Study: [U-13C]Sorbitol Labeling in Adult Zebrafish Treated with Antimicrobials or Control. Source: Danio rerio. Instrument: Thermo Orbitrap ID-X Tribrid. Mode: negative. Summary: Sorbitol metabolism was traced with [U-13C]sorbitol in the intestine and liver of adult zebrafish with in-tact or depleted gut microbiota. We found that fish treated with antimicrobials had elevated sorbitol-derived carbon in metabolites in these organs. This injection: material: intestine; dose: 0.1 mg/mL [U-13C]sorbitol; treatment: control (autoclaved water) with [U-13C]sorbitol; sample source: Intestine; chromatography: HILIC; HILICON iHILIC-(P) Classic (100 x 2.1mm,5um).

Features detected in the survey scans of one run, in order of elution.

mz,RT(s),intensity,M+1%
180.030,78,1.1e4,-
196.142,78,1.1e4,-
537.489,78,1.0e4,-
225.150,78,9.6e3,-
608.477,78,9.4e3,-
557.457,78,7.6e3,-
335.296,78,7.5e3,-
249.186,78,3.1e4,22
228.205,78,2.3e4,-
249.153,78,1.6e4,-
311.186,78,1.0e4,-
373.259,78,8.7e3,-
385.259,78,8.7e3,-
301.235,78,8.5e3,-
142.020,78,6.7e3,-
384.185,79,4.9e4,21
473.218,79,2.7e4,38
295.227,79,2.1e4,-
356.190,79,1.9e4,-
297.243,79,1.4e4,-
269.139,79,8.1e3,-
303.145,79,7.3e3,-
195.139,79,8.4e4,-
247.170,79,2.8e4,-
317.212,79,1.3e4,-
252.204,79,1.2e4,-
426.232,79,1.1e4,-
285.206,79,1.7e4,-
197.118,79,1.3e4,-
340.158,79,7.1e3,-
255.227,80,1.6e4,-
277.181,80,1.1e4,-
225.186,80,1.0e4,-
291.160,80,8.0e3,-
448.216,80,7.3e3,-
848.581,80,5.8e3,-
846.622,80,5.3e3,-
890.591,80,3.7e4,57
454.227,80,3.3e4,27
330.138,80,2.2e4,-
402.232,80,1.2e4,-
404.247,80,8.9e3,-
936.573,80,5.8e3,-
838.560,81,6.1e4,50
424.216,81,5.6e4,29
376.216,81,2.8e4,22
352.158,81,2.7e4,-
840.574,81,2.7e4,52
892.606,81,2.2e4,55
842.591,81,2.2e4,60
422.201,81,1.8e4,27
211.134,81,1.8e4,-
862.558,81,1.7e4,43
304.158,81,1.5e4,-
772.529,81,1.4e4,54
850.596,81,1.3e4,-
269.212,81,1.3e4,-
314.143,81,1.1e4,-
878.592,81,1.1e4,58
209.154,81,1.0e4,-
400.216,81,7.6e3,-
792.576,81,7.3e3,-
832.513,81,6.5e3,-
306.174,81,5.9e3,-
912.568,81,5.7e3,-
223.170,81,5.6e3,-
342.174,81,5.2e3,-
770.513,81,5.0e3,-
350.143,81,3.8e3,-
816.576,81,1.2e5,48
790.539,81,1.2e5,46
885.549,81,1.2e5,-
834.529,81,1.1e5,50
883.533,81,6.6e4,-
818.591,81,5.3e4,47
909.549,81,5.2e4,58
788.523,81,3.8e4,50
746.513,81,3.8e4,52
786.508,81,2.7e4,48
888.575,81,2.6e4,60
736.492,81,2.1e4,-
742.539,81,1.6e4,57
907.534,81,1.6e4,67
844.606,81,1.6e4,47
555.273,81,1.5e4,39
776.523,81,1.4e4,-
292.159,81,1.4e4,-
525.289,81,1.2e4,-
715.511,81,9.4e3,-
820.514,81,8.9e3,-
895.533,81,8.2e3,-
388.216,81,6.5e3,-
850.559,81,5.6e3,-
771.518,81,5.0e3,-
720.497,81,4.9e3,-
257.175,81,4.2e3,-
400.180,82,4.1e4,29
378.232,82,3.5e4,24
882.522,82,1.9e4,-
468.242,82,1.5e4,26
307.155,82,1.4e4,-
766.539,82,1.4e4,46
774.544,82,1.2e4,-
193.159,82,1.2e4,-
330.155,82,8.9e3,-
386.201,82,7.7e3,-
389.164,82,7.4e3,-
814.561,82,7.1e3,-
313.148,82,6.7e3,-
285.170,82,6.1e3,-
809.516,82,6.0e3,-
221.154,82,9.8e4,15
374.200,82,3.3e4,-
398.200,82,2.7e4,-
290.143,82,1.9e4,-
738.507,82,1.7e4,41
73.294,82,9.4e3,-
224.165,82,8.0e3,-
101.024,82,4.9e3,-
297.170,83,3.2e4,-
396.185,83,3.0e4,-
587.359,83,1.7e4,41
207.139,83,1.6e4,-
278.143,83,1.5e4,-
859.533,83,1.2e4,63
367.233,83,7.1e3,-
371.190,83,6.1e3,-
886.553,83,5.9e4,36
360.185,83,5.9e4,-
310.174,83,4.9e4,-
806.498,83,4.7e4,53
362.201,83,4.6e4,20
881.518,83,3.9e4,-
884.537,83,3.5e4,-
220.146,83,3.2e4,17
314.106,83,1.8e4,-
857.518,83,1.8e4,48
786.529,83,1.7e4,45
621.401,83,1.6e4,49
861.549,83,1.6e4,-
855.502,83,1.3e4,57
73.295,83,1.2e4,-
466.227,83,1.2e4,-
737.496,83,1.2e4,-
426.195,83,1.1e4,-
758.498,83,9.9e3,-
833.518,83,9.3e3,-
271.227,83,8.8e3,-
432.207,83,8.3e3,-
871.533,83,7.9e3,-
255.196,83,6.7e3,-
410.200,83,6.4e3,-
740.524,83,5.7e3,-
777.527,83,5.5e3,-
489.285,83,4.8e3,-
869.519,83,4.5e3,-
527.305,83,9.0e4,28
529.320,83,5.7e4,33
372.185,83,3.6e4,23
302.143,83,3.5e4,-
329.152,83,2.8e4,-
442.227,83,2.6e4,27
200.173,83,2.5e4,-
230.997,83,2.2e4,-
714.508,83,1.9e4,-
227.165,83,1.3e4,-
394.169,83,1.2e4,-
354.115,83,1.1e4,-
288.127,83,1.0e4,-
420.243,83,8.8e3,-
299.132,83,8.2e3,-
635.453,83,6.6e3,-
281.176,83,4.2e3,-
302.106,84,2.7e4,21
358.170,84,1.0e4,-
241.180,84,9.9e3,-
312.091,84,9.0e3,-
364.216,84,8.6e3,-
309.191,84,8.2e3,-
446.258,84,6.1e3,-
276.127,84,4.8e4,-
348.148,84,4.2e4,18
350.201,84,1.9e4,-
376.180,84,1.7e4,-
361.188,84,1.1e4,-
286.202,84,1.1e4,-
301.627,84,9.3e3,-
316.158,84,7.8e3,-
418.227,84,7.2e3,-
288.091,84,6.9e3,-
117.019,84,6.5e3,-
318.229,84,5.9e3,-
271.155,84,5.6e3,-
265.148,84,5.4e3,-
289.165,84,3.7e3,-
320.154,85,4.4e4,-
293.167,85,3.3e4,-
440.211,85,3.2e4,20
287.105,85,1.1e4,-
303.091,85,9.8e3,-
315.196,85,7.9e3,-
438.195,85,7.7e3,-
509.257,85,7.5e3,-
121.029,85,7.0e3,-
348.185,85,9.3e4,18
298.112,85,9.0e4,12
511.273,85,3.9e4,26
197.154,85,1.0e4,-
310.133,85,9.2e3,-
229.017,85,8.5e3,-
243.160,85,7.5e3,-
301.165,85,4.4e3,-
346.169,86,9.8e4,18
264.127,86,3.5e4,14
325.165,86,1.2e4,-
557.315,86,7.4e3,-
315.065,86,7.1e3,-
312.128,86,4.5e3,-
404.175,86,4.1e4,19
215.129,86,1.4e4,-
183.139,86,1.4e4,-
228.070,86,1.4e4,-
155.071,86,1.1e4,-
151.043,86,7.8e3,-
185.081,86,5.7e3,-
123.902,86,4.4e3,-
368.130,86,3.6e4,-
761.581,86,3.1e4,44
262.111,86,2.6e4,-
243.196,86,1.2e4,-
324.127,86,1.1e4,-
305.106,86,1.0e4,-
799.597,86,1.0e4,52
121.039,86,9.1e3,-
374.230,86,5.0e3,-
422.141,86,4.9e3,-
497.294,86,4.8e3,-
265.181,86,4.0e3,-
318.138,87,5.6e4,21
296.096,87,2.2e4,-
370.127,87,1.1e4,-
331.149,87,8.2e3,-
259.118,87,7.6e3,-
142.020,87,6.0e3,-
129.079,87,5.3e3,-
783.514,87,5.1e3,-
360.149,87,1.2e5,24
199.134,87,3.1e4,-
251.150,87,2.2e4,-
336.185,87,1.9e4,-
291.036,87,1.7e4,-
128.828,87,1.6e4,-
484.237,87,1.2e4,-
259.155,87,1.2e4,-
247.119,87,1.0e4,-
201.149,87,8.8e3,-
286.111,87,7.9e3,-
310.022,87,7.2e3,-
88.040,87,7.1e3,-
637.396,87,6.3e3,-
251.165,87,5.8e3,-
272.096,88,6.8e4,14
169.123,88,1.7e4,-
103.040,88,1.6e4,-
332.153,88,1.6e4,-
404.211,88,1.1e4,-
733.550,88,1.1e4,-
294.083,88,1.1e4,-
112.999,88,7.3e3,-
273.134,88,7.0e3,-
68.996,88,6.6e3,-
94.980,88,5.3e3,-
385.169,88,4.7e3,-
308.027,88,1.2e5,-
356.171,88,7.1e4,21
390.196,88,5.4e4,23
201.113,88,3.5e4,-
217.144,88,2.1e4,-
187.134,88,1.9e4,-
229.180,88,1.6e4,-
229.144,88,1.6e4,-
128.826,88,1.4e4,-
286.075,88,1.3e4,-
458.222,88,1.1e4,-
543.300,89,9.0e4,-
527.268,89,7.8e4,-
185.118,89,3.1e4,-
332.117,89,5.7e4,-
259.064,89,5.3e4,-
384.185,89,3.7e4,-
342.138,89,3.2e4,-
292.122,89,3.2e4,-
364.180,89,7.0e4,-
208.065,89,4.3e4,-
397.187,90,1.0e5,-
173.118,90,9.2e4,-
452.278,90,9.1e4,-
115.076,90,6.3e4,-
159.102,90,5.7e4,-
177.092,90,3.9e4,-
316.122,90,3.4e4,-
473.257,90,3.1e4,-
290.107,90,1.2e5,-
133.077,90,8.8e4,-
515.268,90,8.6e4,-
133.076,90,7.6e4,-
256.065,90,7.3e4,-
157.087,90,7.3e4,-
336.149,90,5.4e4,-
241.144,90,4.9e4,-
129.092,90,4.4e4,-
143.071,90,4.3e4,-
262.076,90,3.4e4,-
79.956,90,2.9e4,-
145.087,90,2.8e4,-
132.951,91,7.8e4,-
348.103,91,6.4e4,-
512.269,91,3.5e4,-
447.311,91,3.1e4,-
578.347,91,3.1e4,-
364.180,91,3.1e4,-
202.079,91,2.0e4,-
79.957,91,1.7e4,-
227.129,91,7.4e4,-
246.052,91,6.4e4,-
762.508,91,2.2e4,-
189.113,91,2.1e4,-
580.363,92,2.0e4,-
407.280,92,1.4e4,-
864.576,92,2.2e4,-
101.061,92,1.1e4,-
461.290,92,1.0e4,-
613.303,93,2.2e4,-
476.278,93,1.4e4,-
174.956,93,2.9e4,-
201.025,93,2.7e4,-
175.097,93,1.5e4,-
169.098,93,1.1e4,-
96.970,93,1.1e4,-
531.820,93,7.1e3,-
173.045,93,4.9e3,-
178.051,94,6.6e3,-
87.045,94,6.5e3,-
517.313,94,6.2e3,-
228.132,94,8.1e3,-
302.220,94,7.3e3,-
99.008,94,5.2e3,-
290.143,94,4.1e3,-
163.040,95,1.1e4,-
197.082,95,9.1e3,-
147.030,95,8.6e3,-
553.282,95,5.4e3,-
186.113,95,4.4e3,-
349.106,95,4.0e3,-
217.003,95,9.6e4,5
103.040,95,3.7e4,-
123.902,95,1.9e4,-
180.030,95,1.7e4,-
116.072,95,1.3e4,-
230.997,95,4.7e3,-
532.340,96,7.5e3,-
75.009,96,6.3e3,-
297.171,96,5.1e3,-
130.059,96,4.4e3,-
158.082,96,3.7e3,-
173.082,96,2.2e4,-
132.868,96,4.7e3,-
213.015,96,4.3e3,-
183.004,96,3.8e3,-
142.020,97,1.7e4,-
171.066,97,1.2e4,-
189.077,97,6.5e3,-
187.097,97,1.1e5,-
89.024,97,9.5e4,3
131.071,97,2.1e4,-
125.900,97,6.3e3,-
116.035,97,4.9e3,-
134.865,97,3.9e3,-
179.046,97,3.7e3,-
68.996,97,6.3e3,-
194.045,97,3.8e3,-
147.946,98,5.5e3,-
190.054,98,5.4e3,-
531.357,98,4.7e3,-
126.031,98,4.1e3,-
151.040,98,3.9e3,-
116.072,99,9.2e3,-
87.009,99,8.5e3,-
626.346,99,6.0e3,-
236.105,99,3.8e3,-
115.077,99,3.5e3,-
99.009,100,6.1e3,-
114.937,100,4.0e3,-
213.076,101,6.5e3,-
129.056,102,9.3e4,-
161.082,102,5.7e3,-
227.092,102,1.4e4,-
141.019,102,1.3e4,-
193.108,104,1.1e4,-
185.009,104,5.2e3,-
